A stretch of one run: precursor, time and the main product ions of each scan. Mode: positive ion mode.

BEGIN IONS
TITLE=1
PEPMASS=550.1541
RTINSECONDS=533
267.085 67
295.075 30
321.186 40
327.104 100
351.144 64
446.093 25
477.285 37
494.083 32
533.339 37
550.153 78
END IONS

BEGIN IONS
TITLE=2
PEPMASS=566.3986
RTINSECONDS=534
191.143 100
192.148 33
239.144 52
240.146 13
265.166 9
295.207 21
351.269 18
399.267 68
400.275 23
401.250 12
END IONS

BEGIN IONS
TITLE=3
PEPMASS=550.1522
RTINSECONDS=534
231.176 50
267.085 61
268.089 55
327.105 64
328.112 35
351.146 28
477.279 35
533.342 100
534.347 32
550.152 48
END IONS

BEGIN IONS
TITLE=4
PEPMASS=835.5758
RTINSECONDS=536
258.907 11
312.301 20
314.266 9
351.313 10
414.219 12
503.671 11
533.287 9
590.328 8
663.348 9
835.578 100
END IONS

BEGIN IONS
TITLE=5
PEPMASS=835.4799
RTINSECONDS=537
185.093 1
239.141 2
311.304 4
518.903 1
529.305 1
534.789 2
551.409 1
663.366 1
766.233 1
835.483 100
END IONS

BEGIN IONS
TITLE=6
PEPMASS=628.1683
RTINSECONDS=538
191.144 100
192.174 14
264.085 14
270.096 13
284.149 19
289.040 21
305.160 14
308.144 13
317.050 15
339.105 33
END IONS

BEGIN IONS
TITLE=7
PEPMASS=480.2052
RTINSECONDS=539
183.120 5
207.122 4
225.129 10
295.208 100
296.214 16
297.202 5
313.220 21
314.225 4
398.213 13
399.224 4
END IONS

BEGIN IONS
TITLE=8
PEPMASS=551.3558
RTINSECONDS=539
185.083 31
280.104 15
379.204 47
437.213 28
439.229 42
491.329 44
492.336 17
533.341 18
549.341 23
551.359 100
END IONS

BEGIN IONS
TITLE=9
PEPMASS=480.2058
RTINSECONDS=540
207.123 5
225.132 13
239.146 4
243.209 5
257.157 5
295.209 100
296.212 21
313.219 17
314.226 5
398.220 11
END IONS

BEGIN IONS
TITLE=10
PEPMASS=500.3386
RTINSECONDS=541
167.994 13
177.163 87
178.195 13
189.164 100
190.166 37
195.137 15
223.094 13
247.205 14
251.046 44
259.240 31
END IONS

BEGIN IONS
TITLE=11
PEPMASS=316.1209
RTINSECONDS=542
197.084 25
215.047 5
216.042 4
216.148 4
259.054 5
260.058 100
261.057 15
262.054 27
263.067 5
316.124 61
END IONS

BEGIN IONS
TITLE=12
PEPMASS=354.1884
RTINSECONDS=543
199.040 2
207.176 2
228.048 41
229.052 5
236.048 2
268.075 11
269.082 5
310.122 2
325.080 2
354.188 100
END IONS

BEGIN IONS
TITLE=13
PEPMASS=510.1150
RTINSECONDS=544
176.143 41
177.153 9
235.081 5
261.054 15
291.092 5
310.148 42
343.129 100
343.320 4
344.135 20
508.387 5
END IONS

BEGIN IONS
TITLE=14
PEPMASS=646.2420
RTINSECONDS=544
284.033 4
361.970 6
438.174 100
439.175 31
440.170 10
643.438 4
646.244 35
END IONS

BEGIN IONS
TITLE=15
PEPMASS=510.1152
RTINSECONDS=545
176.144 40
177.147 11
206.097 12
227.059 9
239.134 8
261.053 23
277.061 9
310.147 29
343.129 100
344.132 30
END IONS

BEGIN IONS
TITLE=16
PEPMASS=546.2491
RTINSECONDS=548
175.110 3
231.174 100
232.176 13
324.203 3
396.146 6
490.188 18
491.190 6
492.192 4
533.342 6
546.249 35
END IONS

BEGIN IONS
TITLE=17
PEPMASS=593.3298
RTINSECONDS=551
177.166 6
185.132 6
209.116 7
211.146 6
262.166 7
268.170 7
479.257 10
577.447 7
591.493 10
593.334 100
END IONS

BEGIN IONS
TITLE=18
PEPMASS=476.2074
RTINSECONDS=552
207.184 21
239.144 70
260.031 24
295.213 30
364.081 20
372.139 22
420.147 100
421.159 27
433.400 22
476.210 85
END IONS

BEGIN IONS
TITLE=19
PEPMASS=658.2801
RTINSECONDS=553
191.142 19
295.207 100
297.213 20
387.231 18
404.113 40
413.247 37
414.250 27
491.291 30
554.222 22
658.287 39
END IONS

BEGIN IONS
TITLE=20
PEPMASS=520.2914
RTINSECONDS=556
167.996 36
247.204 33
251.046 100
252.049 24
279.238 27
295.211 32
377.187 47
417.197 17
502.271 15
503.324 16
END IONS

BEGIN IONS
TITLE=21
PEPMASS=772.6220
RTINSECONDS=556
173.133 49
173.153 20
255.211 78
303.300 22
321.315 64
337.105 68
338.107 22
338.341 100
339.349 21
580.534 27
END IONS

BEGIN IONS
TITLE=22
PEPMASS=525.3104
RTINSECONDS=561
191.148 16
224.049 15
239.140 15
244.240 15
315.011 16
357.172 20
359.293 14
413.262 13
507.422 14
525.306 100
END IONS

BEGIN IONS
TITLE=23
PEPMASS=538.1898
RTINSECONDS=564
167.995 21
175.113 35
191.144 12
204.085 15
226.098 15
259.077 15
371.074 25
371.202 100
372.204 28
373.197 11
END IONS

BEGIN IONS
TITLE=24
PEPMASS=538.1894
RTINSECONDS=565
167.996 16
175.111 76
191.145 45
204.082 30
226.100 18
282.277 15
299.304 15
315.140 25
371.204 100
372.209 13
END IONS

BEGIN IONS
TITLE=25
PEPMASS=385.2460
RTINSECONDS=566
198.051 6
273.120 100
274.119 11
274.157 5
301.178 5
310.197 4
324.208 4
354.196 4
368.350 6
385.245 48
END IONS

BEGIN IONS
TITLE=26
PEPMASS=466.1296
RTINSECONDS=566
202.069 13
255.127 14
284.023 12
299.143 13
362.072 17
374.111 12
407.183 13
463.398 13
464.355 100
466.125 20
END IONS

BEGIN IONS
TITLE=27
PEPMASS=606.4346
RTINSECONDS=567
235.132 10
258.147 10
276.161 25
295.205 100
322.159 11
336.182 21
356.112 24
434.294 14
547.296 9
554.220 14
END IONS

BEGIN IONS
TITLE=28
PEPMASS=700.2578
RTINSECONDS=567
295.200 15
446.093 100
447.096 23
448.094 17
487.281 14
596.190 16
644.194 39
645.197 13
685.396 15
700.261 64
END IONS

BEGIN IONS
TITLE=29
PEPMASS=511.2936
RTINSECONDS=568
241.010 16
242.201 16
262.216 13
263.069 51
345.157 14
386.342 13
409.305 22
431.283 17
491.266 14
511.291 100
END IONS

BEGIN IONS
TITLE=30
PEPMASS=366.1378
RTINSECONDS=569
165.980 6
166.984 4
199.113 3
199.968 100
200.965 7
201.964 11
282.280 6
284.295 18
364.183 3
364.365 3
END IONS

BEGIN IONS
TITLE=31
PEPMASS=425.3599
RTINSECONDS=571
191.149 8
224.062 6
260.017 14
314.179 5
316.088 28
343.183 8
368.185 6
372.144 12
422.356 5
425.360 100
END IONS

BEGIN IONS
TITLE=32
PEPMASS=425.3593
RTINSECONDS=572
191.143 19
216.079 9
217.013 10
230.103 10
293.146 14
316.082 18
355.722 12
370.242 10
372.143 50
425.357 100
END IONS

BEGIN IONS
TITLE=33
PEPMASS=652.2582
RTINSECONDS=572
231.174 9
247.207 28
248.209 9
446.090 100
447.095 22
448.089 17
596.199 80
597.201 32
598.201 14
652.261 55
END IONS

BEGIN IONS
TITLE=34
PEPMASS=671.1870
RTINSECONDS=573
330.097 6
448.139 3
504.202 100
505.205 31
506.204 12
END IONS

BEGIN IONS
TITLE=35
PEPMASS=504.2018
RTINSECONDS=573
191.144 22
251.047 100
252.047 12
314.065 12
323.198 8
330.097 29
355.171 14
356.112 14
448.151 15
504.200 25
END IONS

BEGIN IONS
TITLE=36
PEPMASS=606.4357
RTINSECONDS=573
217.127 6
276.157 23
277.161 9
304.152 22
322.166 100
323.168 7
430.321 11
434.295 20
546.418 8
606.435 15
END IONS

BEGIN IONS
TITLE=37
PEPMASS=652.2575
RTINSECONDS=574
247.206 39
439.285 23
446.093 100
447.088 23
448.095 25
540.133 22
596.195 95
597.204 25
598.188 18
652.254 41
END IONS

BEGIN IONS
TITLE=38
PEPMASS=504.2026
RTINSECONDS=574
191.144 57
207.086 13
251.045 100
252.059 15
281.156 18
314.063 21
330.092 15
356.116 28
390.215 16
504.208 72
END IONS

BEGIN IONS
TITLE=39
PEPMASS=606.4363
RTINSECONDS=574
276.161 10
277.168 7
278.174 8
304.154 31
322.165 100
323.171 12
416.271 8
430.321 7
434.289 27
606.431 10
END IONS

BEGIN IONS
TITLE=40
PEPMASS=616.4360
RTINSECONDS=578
173.133 100
185.134 26
199.147 19
247.204 30
255.212 88
271.207 25
272.209 42
300.228 20
355.104 20
553.394 20
END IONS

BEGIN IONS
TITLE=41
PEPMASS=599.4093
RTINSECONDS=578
173.134 100
174.136 41
185.132 44
236.004 25
255.205 41
257.216 18
258.008 17
271.207 22
280.168 17
303.190 17
END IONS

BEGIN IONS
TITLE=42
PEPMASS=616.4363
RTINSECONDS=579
173.133 100
185.131 19
189.124 15
255.213 50
256.213 15
263.241 11
271.204 55
391.222 20
553.403 14
554.409 16
END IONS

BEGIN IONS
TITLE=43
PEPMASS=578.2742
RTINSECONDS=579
189.167 17
207.138 100
208.142 44
251.049 19
316.081 27
356.113 90
466.150 21
522.214 97
523.217 34
575.430 17
END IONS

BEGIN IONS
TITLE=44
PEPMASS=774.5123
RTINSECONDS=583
316.155 7
334.163 19
335.167 8
352.174 7
602.359 6
714.488 20
715.497 9
719.512 7
772.499 11
774.510 100
END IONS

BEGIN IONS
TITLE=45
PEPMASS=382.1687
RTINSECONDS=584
165.979 3
166.986 6
199.966 100
200.970 12
201.962 13
END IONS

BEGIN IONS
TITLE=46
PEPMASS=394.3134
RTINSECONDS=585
212.196 6
226.218 7
268.301 9
275.281 9
293.293 10
310.312 16
311.313 15
336.186 6
392.201 6
392.387 100
END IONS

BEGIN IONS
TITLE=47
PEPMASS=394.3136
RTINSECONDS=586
199.964 11
238.218 9
266.255 9
275.274 14
292.301 10
310.309 15
311.305 10
392.286 9
392.348 10
392.389 100
END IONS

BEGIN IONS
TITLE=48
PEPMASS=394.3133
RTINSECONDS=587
191.214 16
199.968 62
273.124 19
310.226 16
310.307 24
311.309 20
311.329 17
315.134 19
392.204 39
392.390 100
END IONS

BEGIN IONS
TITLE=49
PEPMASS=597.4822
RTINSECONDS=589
190.120 8
192.139 28
220.099 9
236.123 7
262.110 23
264.124 100
265.125 8
282.134 21
283.133 7
427.221 8
END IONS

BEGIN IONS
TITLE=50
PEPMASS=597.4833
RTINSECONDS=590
190.121 15
192.143 10
236.128 19
262.108 8
264.123 100
265.127 23
282.133 20
433.168 6
473.205 7
595.446 9
END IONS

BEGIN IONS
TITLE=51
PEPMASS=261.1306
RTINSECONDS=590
172.085 7
174.862 16
183.090 7
184.098 8
185.096 10
194.125 11
207.092 8
218.151 7
235.085 9
261.130 100
END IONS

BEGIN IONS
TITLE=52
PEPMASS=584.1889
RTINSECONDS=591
185.100 9
222.222 5
245.110 25
246.116 5
282.187 23
335.122 48
336.125 13
417.203 100
418.205 42
419.202 11
END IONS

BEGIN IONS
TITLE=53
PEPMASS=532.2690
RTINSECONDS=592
197.097 36
239.143 54
251.044 31
307.107 23
316.083 55
317.086 20
363.173 46
419.232 18
476.205 92
532.271 100
END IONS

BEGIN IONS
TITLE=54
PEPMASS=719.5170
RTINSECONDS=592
187.972 23
400.269 26
453.217 61
467.236 69
548.292 24
575.503 55
579.359 57
593.380 91
594.385 33
719.520 100
END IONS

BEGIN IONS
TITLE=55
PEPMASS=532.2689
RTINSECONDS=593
197.093 18
239.145 40
251.043 28
307.104 17
316.083 27
363.173 29
367.335 15
476.209 38
477.205 18
532.270 100
END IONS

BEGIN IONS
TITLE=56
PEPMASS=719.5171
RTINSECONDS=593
327.076 74
400.281 48
453.217 75
454.226 21
467.236 31
575.502 36
579.352 35
580.364 23
593.376 100
719.518 68
END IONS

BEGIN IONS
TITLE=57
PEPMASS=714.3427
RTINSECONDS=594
189.125 16
193.118 15
335.236 17
356.113 39
365.199 19
399.266 100
400.271 32
575.507 17
576.519 18
714.338 63
END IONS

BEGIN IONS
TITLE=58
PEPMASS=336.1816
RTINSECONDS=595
167.996 51
168.023 19
169.989 11
221.227 8
224.128 48
256.194 13
256.258 100
266.187 9
333.249 10
334.306 9
END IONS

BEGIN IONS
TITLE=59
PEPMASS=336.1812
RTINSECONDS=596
167.991 31
209.107 12
219.875 12
221.088 13
235.098 9
248.130 9
256.263 100
257.270 27
333.149 11
333.245 9
END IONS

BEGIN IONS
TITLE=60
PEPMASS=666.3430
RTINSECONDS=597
217.158 5
247.205 4
337.215 8
351.268 100
352.272 26
356.112 18
499.354 8
500.362 4
610.285 5
666.343 44
END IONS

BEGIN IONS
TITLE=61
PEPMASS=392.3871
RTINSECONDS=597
198.187 16
199.966 100
218.881 18
226.223 17
294.279 19
312.325 18
336.134 18
379.193 16
390.330 17
392.391 94
END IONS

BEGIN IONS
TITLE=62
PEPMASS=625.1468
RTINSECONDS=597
251.088 25
252.096 16
307.151 14
308.159 26
349.147 23
402.098 100
403.099 22
458.161 49
459.164 15
623.405 13
END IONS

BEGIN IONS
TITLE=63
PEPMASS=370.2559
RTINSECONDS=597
176.052 4
199.968 4
204.078 3
232.114 5
260.142 3
272.147 6
286.159 7
300.182 6
314.195 4
370.257 100
END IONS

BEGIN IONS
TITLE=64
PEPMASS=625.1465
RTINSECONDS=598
251.090 23
252.095 10
308.158 19
349.150 23
381.139 10
402.099 100
403.104 26
458.160 48
459.166 12
623.405 43
END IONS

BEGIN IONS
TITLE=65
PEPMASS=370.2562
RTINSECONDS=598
199.967 18
218.098 10
232.117 6
260.152 13
272.149 14
274.159 6
300.177 6
316.198 6
368.389 7
370.255 100
END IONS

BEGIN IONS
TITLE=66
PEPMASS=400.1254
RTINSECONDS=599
166.989 37
167.990 22
200.967 21
201.961 50
202.963 21
231.938 100
231.980 13
331.211 17
397.351 20
398.342 52
END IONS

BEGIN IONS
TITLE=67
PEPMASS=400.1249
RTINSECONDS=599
166.986 100
167.989 20
168.982 26
199.965 28
200.971 30
201.962 71
231.936 77
233.935 35
398.339 97
398.435 22
END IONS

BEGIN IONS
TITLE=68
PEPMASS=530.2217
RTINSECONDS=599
193.105 100
194.108 28
251.043 29
265.068 25
293.159 45
295.169 29
321.188 80
322.190 39
395.204 97
396.210 54
END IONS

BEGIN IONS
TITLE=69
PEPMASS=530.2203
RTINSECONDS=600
249.168 20
265.059 39
307.179 21
321.131 22
321.188 56
345.227 21
364.233 18
391.205 37
395.208 100
397.215 25
END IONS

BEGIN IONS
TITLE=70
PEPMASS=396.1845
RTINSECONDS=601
199.966 100
200.968 9
201.963 12
394.346 82
END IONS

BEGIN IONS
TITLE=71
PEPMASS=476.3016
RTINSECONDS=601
167.993 100
226.993 15
251.048 24
294.220 15
310.318 14
314.066 12
366.653 14
394.325 14
473.353 14
476.303 46
END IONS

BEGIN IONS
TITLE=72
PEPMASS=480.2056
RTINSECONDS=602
167.991 17
197.953 42
199.961 15
199.976 18
202.070 12
226.221 13
310.311 14
313.217 21
363.351 12
480.205 100
END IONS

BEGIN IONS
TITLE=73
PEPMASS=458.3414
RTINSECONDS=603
220.112 100
220.172 3
221.114 16
376.251 3
458.338 16
END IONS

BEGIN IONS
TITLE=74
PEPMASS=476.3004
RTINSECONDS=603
167.996 100
169.002 23
169.038 20
170.001 15
179.995 29
202.069 17
211.998 16
397.422 22
416.200 18
476.300 54
END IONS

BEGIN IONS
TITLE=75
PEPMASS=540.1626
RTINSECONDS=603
207.008 5
257.109 4
282.280 10
291.099 100
292.100 24
293.096 8
341.198 6
373.176 64
374.182 16
375.169 4
END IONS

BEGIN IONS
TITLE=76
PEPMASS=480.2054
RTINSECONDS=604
197.948 20
205.135 16
223.057 16
229.124 20
282.034 21
282.272 18
295.211 24
313.231 17
396.422 100
480.202 30
END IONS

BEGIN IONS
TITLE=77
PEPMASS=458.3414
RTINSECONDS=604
189.164 8
220.112 100
221.117 16
228.231 4
242.189 4
314.287 6
375.249 14
378.206 4
411.251 4
458.345 13
END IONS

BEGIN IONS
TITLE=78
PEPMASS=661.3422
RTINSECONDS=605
257.225 62
303.231 57
327.087 57
353.093 65
431.141 100
453.214 37
457.160 54
535.198 50
557.274 74
558.285 40
END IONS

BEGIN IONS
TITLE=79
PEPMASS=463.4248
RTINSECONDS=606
245.126 6
256.262 77
256.324 6
323.138 5
338.340 100
339.346 22
340.342 7
460.388 7
461.382 5
463.419 8
END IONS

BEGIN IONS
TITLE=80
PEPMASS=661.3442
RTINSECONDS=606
193.121 14
257.229 92
258.229 23
303.232 100
304.237 16
431.135 12
457.155 12
552.348 18
557.287 18
583.304 15
END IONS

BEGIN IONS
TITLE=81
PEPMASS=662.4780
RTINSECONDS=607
173.131 12
193.122 16
257.228 100
258.231 24
303.231 43
353.091 29
457.157 16
495.262 15
551.328 17
662.487 23
END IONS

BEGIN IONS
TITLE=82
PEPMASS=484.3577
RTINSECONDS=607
182.012 15
207.116 22
208.119 37
220.111 100
227.116 13
246.084 13
340.302 23
405.335 13
452.396 14
481.211 17
END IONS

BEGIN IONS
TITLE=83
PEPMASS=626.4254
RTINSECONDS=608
175.014 5
221.039 7
239.058 28
331.135 5
355.077 8
387.188 6
437.010 5
600.356 4
623.533 7
626.426 100
END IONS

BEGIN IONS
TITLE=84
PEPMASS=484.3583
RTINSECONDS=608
185.124 16
207.119 18
220.112 100
220.155 9
221.115 11
222.145 10
223.043 13
315.284 11
408.196 9
431.359 11
END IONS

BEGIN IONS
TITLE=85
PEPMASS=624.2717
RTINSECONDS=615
305.073 9
345.162 6
361.139 25
417.202 12
512.146 19
513.149 7
568.209 59
569.211 26
570.215 6
624.272 100
END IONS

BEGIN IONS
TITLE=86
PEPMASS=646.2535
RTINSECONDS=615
190.124 3
229.070 2
287.149 2
322.170 2
383.198 3
406.219 3
434.286 2
490.338 3
535.321 6
646.254 100
END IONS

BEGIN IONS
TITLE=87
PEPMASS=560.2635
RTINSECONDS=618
167.989 15
197.139 16
201.035 21
231.174 49
279.931 100
293.196 15
342.069 14
356.112 21
390.187 18
560.256 27
END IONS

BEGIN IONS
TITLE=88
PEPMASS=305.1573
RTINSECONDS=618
202.106 12
226.089 9
268.028 12
303.140 20
305.158 100
END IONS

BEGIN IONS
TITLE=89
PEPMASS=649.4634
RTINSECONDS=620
211.062 5
213.077 6
214.075 7
359.311 4
535.332 6
537.342 17
538.339 6
589.441 9
647.443 33
649.464 100
END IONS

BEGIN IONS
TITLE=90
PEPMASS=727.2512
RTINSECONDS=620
231.176 6
294.134 11
350.195 6
356.117 6
391.281 6
480.337 6
559.284 10
560.268 100
561.269 36
562.262 21
END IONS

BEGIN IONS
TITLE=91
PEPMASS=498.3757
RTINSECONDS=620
170.995 3
201.028 4
207.117 100
208.121 10
222.005 4
223.112 9
241.107 11
242.105 6
399.282 4
478.813 4
END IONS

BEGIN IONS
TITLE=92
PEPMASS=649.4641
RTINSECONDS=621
213.076 25
423.206 7
477.312 7
535.326 10
536.326 9
537.342 18
538.345 8
589.440 17
647.445 36
649.466 100
END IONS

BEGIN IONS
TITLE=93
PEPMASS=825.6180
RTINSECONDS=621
288.162 21
306.171 19
334.165 100
335.168 23
352.176 42
370.196 13
473.307 22
529.369 44
755.496 13
770.561 14
END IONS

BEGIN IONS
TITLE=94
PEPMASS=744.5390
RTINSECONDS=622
253.106 6
308.151 10
570.385 5
603.536 5
666.530 5
684.520 15
685.516 9
741.505 12
742.506 24
744.538 100
END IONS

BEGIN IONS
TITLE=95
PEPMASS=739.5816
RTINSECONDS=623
244.133 9
262.143 10
280.156 10
288.128 14
290.139 18
308.148 100
309.152 26
593.380 8
719.540 8
720.520 11
END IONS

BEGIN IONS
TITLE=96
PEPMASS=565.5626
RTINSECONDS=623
282.280 66
283.278 21
293.190 15
310.308 100
311.321 28
327.074 27
327.179 24
411.410 13
453.228 21
563.533 14
END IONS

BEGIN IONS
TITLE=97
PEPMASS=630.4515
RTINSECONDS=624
173.132 100
185.132 45
255.207 79
256.216 28
265.192 78
271.208 77
286.005 23
471.324 29
553.399 48
627.442 52
END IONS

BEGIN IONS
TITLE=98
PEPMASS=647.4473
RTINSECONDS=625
195.065 16
211.063 15
213.079 11
335.233 12
363.169 13
475.303 24
535.321 18
587.429 18
589.443 15
647.444 100
END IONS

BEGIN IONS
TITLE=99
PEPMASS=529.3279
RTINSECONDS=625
169.993 9
195.078 11
208.088 8
265.223 9
402.228 38
403.235 19
430.223 100
431.224 15
432.221 29
527.288 8
END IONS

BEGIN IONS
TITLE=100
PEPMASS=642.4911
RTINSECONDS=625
191.011 14
193.054 26
195.065 24
201.028 14
211.060 100
213.077 36
214.075 17
215.049 13
247.073 18
411.277 13
END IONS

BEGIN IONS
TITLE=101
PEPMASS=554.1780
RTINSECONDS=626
230.087 10
291.241 11
295.278 10
305.109 67
306.118 25
310.312 25
355.218 11
387.191 100
388.188 32
389.185 15
END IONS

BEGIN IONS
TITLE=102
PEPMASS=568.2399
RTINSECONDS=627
279.233 20
282.277 100
283.289 23
293.194 33
310.312 81
311.206 19
311.308 24
327.178 29
328.183 18
401.254 38
END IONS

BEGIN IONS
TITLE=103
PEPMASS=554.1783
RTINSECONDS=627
201.101 15
221.021 16
286.999 14
288.084 14
304.683 13
305.115 100
306.117 29
367.259 14
387.194 89
389.182 23
END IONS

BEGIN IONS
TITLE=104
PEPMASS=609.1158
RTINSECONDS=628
221.139 5
277.109 8
310.310 7
411.154 5
414.140 6
442.132 100
443.134 31
443.251 7
444.134 9
606.389 6
END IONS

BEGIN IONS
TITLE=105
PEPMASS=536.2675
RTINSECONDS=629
207.122 5
226.133 3
261.222 8
282.279 9
283.283 3
295.208 100
296.212 27
297.207 5
313.219 7
369.279 11
END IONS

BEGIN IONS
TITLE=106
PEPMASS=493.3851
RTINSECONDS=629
208.204 4
251.129 4
269.136 29
271.131 4
307.100 5
367.252 5
381.261 100
382.260 24
491.318 4
493.388 44
END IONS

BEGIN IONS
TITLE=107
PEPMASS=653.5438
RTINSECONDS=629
190.127 17
192.138 21
220.094 20
236.125 20
262.107 45
264.122 100
265.125 13
280.122 10
282.129 18
544.354 14
END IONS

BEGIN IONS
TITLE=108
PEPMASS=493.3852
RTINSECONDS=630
223.121 5
237.076 7
240.130 6
269.136 25
278.109 6
322.347 6
381.257 100
382.266 22
491.354 5
493.381 59
END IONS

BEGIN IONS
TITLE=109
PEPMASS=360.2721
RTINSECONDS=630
205.087 4
266.228 4
295.030 5
298.311 4
315.232 4
358.247 4
358.317 8
360.274 100
END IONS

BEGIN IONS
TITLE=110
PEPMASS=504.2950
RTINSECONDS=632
167.994 100
168.025 13
168.994 26
169.985 17
173.124 9
189.157 9
221.188 9
245.228 33
446.167 10
457.269 12
END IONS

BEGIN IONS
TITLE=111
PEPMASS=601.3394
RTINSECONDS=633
228.996 10
273.224 11
285.064 12
329.084 11
371.230 10
411.345 11
434.397 12
518.309 10
599.519 12
601.346 100
END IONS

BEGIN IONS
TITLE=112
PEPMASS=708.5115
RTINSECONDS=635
327.080 21
439.206 22
453.217 18
565.340 71
566.340 25
579.354 39
691.484 100
692.487 40
705.492 19
706.519 33
END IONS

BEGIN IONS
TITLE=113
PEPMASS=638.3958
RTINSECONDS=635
181.100 13
193.082 14
227.092 14
327.078 59
453.225 100
454.229 52
513.256 15
579.360 54
580.367 26
635.448 18
END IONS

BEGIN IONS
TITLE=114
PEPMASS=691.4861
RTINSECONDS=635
453.215 44
454.217 35
489.317 22
507.235 21
565.346 69
566.339 22
576.504 32
579.356 52
580.353 38
691.482 100
END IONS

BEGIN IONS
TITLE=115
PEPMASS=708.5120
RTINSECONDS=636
327.078 13
453.225 17
565.345 54
566.352 15
567.349 13
579.363 22
580.357 27
691.482 100
692.484 61
706.518 40
END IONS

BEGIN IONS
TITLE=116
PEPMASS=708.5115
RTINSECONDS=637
453.223 31
454.227 15
495.264 20
548.392 14
550.420 16
565.346 100
580.358 31
691.482 100
692.490 74
706.527 26
END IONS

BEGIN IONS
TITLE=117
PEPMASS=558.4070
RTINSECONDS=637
173.135 14
179.088 16
306.126 32
320.261 15
356.238 21
390.188 15
432.264 45
433.270 40
434.275 14
558.406 100
END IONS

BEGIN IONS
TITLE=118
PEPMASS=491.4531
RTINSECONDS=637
167.996 6
179.995 6
272.069 5
284.295 100
285.293 9
318.791 13
336.805 6
366.375 53
367.377 23
491.454 5
END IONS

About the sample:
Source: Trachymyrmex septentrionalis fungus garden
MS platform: maXis
Study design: Fungus garden samples from the ant Trachymyrmex septentrionalis were collected at several sites and extracted for untargeted LC-MS/MS. The data serve as a test set for the Network Annotation Propagation tool, with no experimental comparison.
Material: fungus garden
Extract: dichloromethane/methanol
Method: C18 reversed phase, ESI, maXis Q-TOF
Dataset: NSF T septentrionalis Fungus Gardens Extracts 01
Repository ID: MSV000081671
